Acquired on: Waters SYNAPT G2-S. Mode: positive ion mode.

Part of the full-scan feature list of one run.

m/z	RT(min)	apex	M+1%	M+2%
229.894	5.20	1.2e2	-	-
257.099	5.21	2.2e2	-	-
254.118	5.21	2.1e2	-	-
231.099	5.21	1.6e2	-	-
203.053	5.21	1.5e2	-	-
147.030	5.21	1.4e2	-	-
215.088	5.21	1.3e2	-	-
282.907	5.21	1.2e2	-	-
139.964	5.23	2.5e2	-	-
391.286	5.23	1.5e2	-	-
150.027	5.23	1.5e2	-	-
257.967	5.25	4.4e2	-	-
295.192	5.25	1.3e2	-	-
307.861	5.25	1.2e2	-	-
256.898	5.25	1.1e2	-	-
170.991	5.26	2.5e2	-	-
475.326	5.26	1.4e2	-	-
184.925	5.26	1.2e2	-	-
290.088	5.26	1.2e2	-	-
145.990	5.28	1.5e2	-	-
231.121	5.28	1.5e2	-	-
336.863	5.28	1.4e2	-	-
157.974	5.28	1.3e2	-	-
187.924	5.28	1.1e2	-	-
362.241	5.30	1.2e3	23	-
340.259	5.30	5.4e2	24	-
234.951	5.30	2.4e2	-	-
378.213	5.30	1.6e2	-	-
318.052	5.30	1.6e2	-	-
299.294	5.30	1.6e2	-	-
251.125	5.30	1.5e2	-	-
237.938	5.30	1.4e2	-	-
270.913	5.30	1.3e2	-	-
183.923	5.30	1.1e2	-	-
194.953	5.33	2.4e2	-	-
108.960	5.33	1.8e2	-	-
168.014	5.33	1.4e2	-	-
210.941	5.33	1.2e2	-	-
245.895	5.33	1.2e2	-	-
156.078	5.33	1.1e2	-	-
